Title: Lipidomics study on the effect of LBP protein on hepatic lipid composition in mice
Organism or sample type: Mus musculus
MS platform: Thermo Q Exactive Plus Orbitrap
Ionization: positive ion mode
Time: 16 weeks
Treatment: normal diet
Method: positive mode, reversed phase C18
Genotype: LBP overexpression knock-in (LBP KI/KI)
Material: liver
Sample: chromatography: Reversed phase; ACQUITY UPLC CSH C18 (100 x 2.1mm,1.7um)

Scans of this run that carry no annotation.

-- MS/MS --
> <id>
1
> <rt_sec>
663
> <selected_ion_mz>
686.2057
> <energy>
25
m/z | Relative intensity
---: | ---:
91.0584 | 32
167.0566 | 25
239.0954 | 46
355.0719 | 38
357.0693 | 51
359.0304 | 90
360.0303 | 57
361.0273 | 100
429.0927 | 37
431.0891 | 87

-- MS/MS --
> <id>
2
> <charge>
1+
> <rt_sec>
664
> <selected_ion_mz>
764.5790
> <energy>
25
m/z | Relative intensity
---: | ---:
86.9165 | 1
102.1286 | 100
184.0743 | 7
185.0776 | 2
239.2942 | 1
246.2554 | 1
339.1200 | 1
467.1174 | 2
623.5062 | 4
718.8912 | 1

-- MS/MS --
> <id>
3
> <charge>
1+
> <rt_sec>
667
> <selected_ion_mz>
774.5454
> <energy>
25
m/z | Relative intensity
---: | ---:
120.9669 | 30
164.0091 | 51
184.0743 | 39
307.3009 | 13
314.3074 | 8
463.2234 | 17
611.5412 | 7
633.5246 | 52
731.5024 | 100
774.5423 | 72

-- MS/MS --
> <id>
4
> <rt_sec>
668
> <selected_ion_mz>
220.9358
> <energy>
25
m/z | Relative intensity
---: | ---:
81.0708 | 2
90.9776 | 100
119.0865 | 3
137.0969 | 2
147.1175 | 2
161.1329 | 3
185.1343 | 2
203.1081 | 2
203.1434 | 2
203.1815 | 3

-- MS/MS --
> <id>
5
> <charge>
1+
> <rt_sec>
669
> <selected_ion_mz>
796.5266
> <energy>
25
m/z | Relative intensity
---: | ---:
167.9804 | 9
184.0743 | 5
185.9905 | 2
199.1412 | 1
349.2117 | 1
597.7407 | 1
655.5681 | 4
729.3091 | 1
753.4875 | 7
796.5241 | 100

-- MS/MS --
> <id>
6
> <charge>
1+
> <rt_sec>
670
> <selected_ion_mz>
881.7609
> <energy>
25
m/z | Relative intensity
---: | ---:
577.5234 | 8
579.5371 | 6
580.5414 | 4
599.5068 | 8
603.5387 | 4
625.5194 | 7
794.4841 | 3
796.5289 | 8
813.5082 | 4
881.7589 | 100

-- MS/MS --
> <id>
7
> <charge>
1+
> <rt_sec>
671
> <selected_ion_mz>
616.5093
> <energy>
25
m/z | Relative intensity
---: | ---:
166.7060 | 65
211.6096 | 69
229.8810 | 100
262.9248 | 79

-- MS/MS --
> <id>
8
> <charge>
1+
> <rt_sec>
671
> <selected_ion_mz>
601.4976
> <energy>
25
m/z | Relative intensity
---: | ---:
81.0709 | 69
86.0134 | 41
89.0603 | 67
93.0709 | 100
111.0358 | 45
121.1024 | 63
230.0862 | 70
265.7499 | 43
338.8912 | 45

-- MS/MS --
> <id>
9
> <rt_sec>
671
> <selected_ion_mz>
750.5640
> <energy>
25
m/z | Relative intensity
---: | ---:
88.1130 | 100
120.9669 | 5
144.8754 | 3
164.0089 | 10
279.8855 | 3
324.2888 | 3
608.9056 | 3
609.5201 | 6
675.9231 | 3
707.5042 | 12

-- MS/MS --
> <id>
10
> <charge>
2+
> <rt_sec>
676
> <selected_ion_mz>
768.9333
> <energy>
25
m/z | Relative intensity
---: | ---:
132.9882 | 6
184.0744 | 6
228.0384 | 6
341.3062 | 25
352.0634 | 57
627.5365 | 78
759.9257 | 9
768.9327 | 100
982.7169 | 6
1185.8005 | 72

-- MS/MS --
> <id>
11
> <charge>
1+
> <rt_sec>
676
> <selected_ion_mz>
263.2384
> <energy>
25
m/z | Relative intensity
---: | ---:
81.0710 | 19
95.0864 | 27
109.1024 | 16
121.1022 | 14
123.1180 | 12
133.1021 | 15
135.1183 | 12
164.9217 | 12
245.2276 | 53
263.2375 | 100

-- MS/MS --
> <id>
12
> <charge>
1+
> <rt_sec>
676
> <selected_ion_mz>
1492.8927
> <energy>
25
m/z | Relative intensity
---: | ---:
982.7201 | 4
1185.8013 | 100
1448.9008 | 2
1492.8778 | 5
